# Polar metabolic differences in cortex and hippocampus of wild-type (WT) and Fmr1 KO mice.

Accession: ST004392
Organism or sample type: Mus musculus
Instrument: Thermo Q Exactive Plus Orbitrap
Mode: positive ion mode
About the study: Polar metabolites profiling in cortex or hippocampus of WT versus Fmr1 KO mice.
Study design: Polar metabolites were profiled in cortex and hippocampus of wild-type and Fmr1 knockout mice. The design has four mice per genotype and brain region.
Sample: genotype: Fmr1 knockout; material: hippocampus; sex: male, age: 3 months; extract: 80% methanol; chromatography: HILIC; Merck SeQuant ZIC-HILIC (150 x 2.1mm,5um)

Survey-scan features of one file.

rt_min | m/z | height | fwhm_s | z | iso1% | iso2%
4.11 | 123.058 | 7.5e4 | 6 | - | - | -
4.13 | 271.598 | 4.0e5 | 22 | - | - | -
4.13 | 160.133 | 1.4e5 | 24 | - | - | -
4.13 | 119.049 | 1.3e5 | 22 | - | - | -
4.13 | 188.130 | 1.1e5 | 43 | - | - | -
4.13 | 295.104 | 1.0e5 | 30 | - | - | -
4.13 | 109.051 | 1.0e5 | 24 | - | - | -
4.13 | 73.028 | 7.3e4 | 23 | - | - | -
4.13 | 113.105 | 6.8e4 | 43 | - | - | -
4.16 | 119.035 | 5.7e5 | 37 | - | - | -
4.16 | 103.956 | 5.0e5 | 10 | - | - | -
4.16 | 73.077 | 3.7e5 | 7 | - | - | -
4.16 | 128.954 | 1.3e5 | 89 | - | - | -
4.16 | 144.138 | 1.1e5 | 29 | - | - | -
4.16 | 159.157 | 8.4e4 | 59 | - | - | -
4.16 | 663.452 | 8.0e4 | 39 | - | - | -
4.16 | 179.119 | 7.2e4 | 52 | - | - | -
4.18 | 136.056 | 2.0e5 | 16 | - | - | -
4.18 | 363.177 | 1.0e5 | 55 | - | - | -
4.20 | 159.100 | 3.3e5 | 6 | - | - | -
4.20 | 131.064 | 1.4e5 | 14 | - | - | -
4.20 | 280.162 | 1.3e5 | 133 | - | - | -
4.20 | 198.128 | 1.0e5 | 16 | - | - | -
4.20 | 140.126 | 1.0e5 | 13 | - | - | -
4.20 | 124.076 | 9.3e4 | 19 | - | - | -
4.20 | 126.055 | 8.9e4 | 24 | - | - | -
4.20 | 182.190 | 8.2e4 | 14 | - | - | -
4.20 | 122.097 | 7.1e4 | 17 | - | - | -
4.23 | 279.093 | 5.4e5 | 14 | - | - | -
4.23 | 264.268 | 3.6e5 | 9 | - | - | -
4.23 | 543.186 | 2.7e5 | 23 | - | - | -
4.23 | 243.185 | 2.7e5 | 12 | - | - | -
4.23 | 371.081 | 2.4e5 | 48 | - | - | -
4.23 | 222.116 | 2.3e5 | 30 | - | - | -
4.23 | 156.158 | 2.0e5 | 13 | - | - | -
4.23 | 373.079 | 1.4e5 | 27 | - | - | -
4.23 | 200.143 | 1.3e5 | 12 | - | - | -
4.23 | 444.404 | 1.0e5 | 12 | - | - | -
4.23 | 161.096 | 8.4e4 | 91 | - | - | -
4.25 | 92.037 | 5.0e5 | 287 | - | - | -
4.25 | 416.373 | 4.8e5 | 331 | - | - | -
4.25 | 435.166 | 3.2e5 | 12 | - | - | -
4.25 | 489.212 | 2.6e5 | 13 | - | - | -
4.25 | 409.271 | 2.4e5 | 12 | - | - | -
4.25 | 257.113 | 1.1e5 | 19 | - | - | -
4.25 | 268.184 | 1.0e5 | 30 | - | - | -
4.28 | 74.061 | 2.3e5 | 35 | - | - | -
4.28 | 196.133 | 8.9e4 | 20 | - | - | -
4.28 | 341.396 | 7.2e4 | 12 | - | - | -
4.28 | 99.056 | 6.5e4 | 14 | - | - | -
4.28 | 136.052 | 6.5e4 | 14 | - | - | -
4.28 | 224.092 | 6.2e4 | 16 | - | - | -
4.28 | 920.495 | 5.5e4 | 23 | - | - | -
4.30 | 172.169 | 1.2e5 | 74 | - | - | -
4.30 | 284.961 | 1.2e5 | 102 | - | - | -
4.32 | 159.100 | 3.2e5 | 6 | - | - | -
4.32 | 112.051 | 2.2e5 | 32 | - | - | -
4.32 | 268.052 | 1.4e5 | 32 | - | - | -
4.32 | 113.060 | 8.9e4 | 32 | - | - | -
4.32 | 157.097 | 7.9e4 | 37 | - | - | -
4.32 | 230.139 | 6.8e4 | 35 | - | - | -
4.32 | 136.076 | 5.8e4 | 22 | - | - | -
4.35 | 133.101 | 7.5e4 | 72 | - | - | -
4.35 | 170.117 | 5.7e4 | 20 | - | - | -
4.35 | 258.108 | 5.2e4 | 10 | - | - | -
4.37 | 121.029 | 1.1e5 | 27 | - | - | -
4.37 | 383.217 | 8.9e4 | 131 | - | - | -
4.37 | 74.098 | 6.5e4 | 30 | - | - | -
4.37 | 90.038 | 6.4e4 | 19 | - | - | -
4.37 | 566.550 | 5.9e4 | 23 | - | - | -
4.40 | 119.086 | 4.2e5 | 7 | - | - | -
4.40 | 191.048 | 3.5e5 | 20 | - | - | -
4.40 | 81.045 | 1.3e5 | 56 | - | - | -
4.40 | 137.025 | 6.0e4 | 17 | - | - | -
4.40 | 134.118 | 5.5e4 | 24 | - | - | -
4.40 | 103.087 | 4.9e4 | 17 | - | - | -
4.42 | 126.066 | 1.8e5 | 22 | - | - | -
4.42 | 192.986 | 9.6e4 | 20 | - | - | -
4.42 | 260.160 | 9.6e4 | 42 | - | - | -
4.42 | 239.981 | 8.3e4 | 14 | - | - | -
4.42 | 948.328 | 7.5e4 | 20 | - | - | -
4.42 | 186.124 | 5.1e4 | 22 | - | - | -
4.44 | 162.112 | 4.4e5 | 32 | - | - | -
4.44 | 136.067 | 2.3e5 | 19 | - | - | -
4.44 | 136.067 | 2.2e5 | 50 | - | - | -
4.44 | 152.107 | 5.3e4 | 38 | - | - | -
4.44 | 136.010 | 4.0e4 | 14 | - | - | -
4.44 | 192.159 | 3.8e4 | 25 | - | - | -
4.47 | 109.051 | 7.5e4 | 16 | - | - | -
4.47 | 127.087 | 6.9e4 | 49 | - | - | -
4.47 | 199.170 | 5.4e4 | 23 | - | - | -
4.47 | 310.176 | 4.6e4 | 14 | - | - | -
4.49 | 146.980 | 5.6e5 | 6 | - | - | -
4.49 | 530.529 | 3.8e5 | 10 | - | - | -
4.49 | 134.027 | 3.3e5 | 19 | - | - | -
4.49 | 168.069 | 3.0e5 | 12 | - | - | -
4.49 | 219.134 | 1.3e5 | 25 | - | - | -
4.49 | 98.060 | 7.2e4 | 19 | - | - | -
4.49 | 126.091 | 7.2e4 | 58 | - | - | -
4.49 | 280.096 | 7.0e4 | 49 | - | - | -
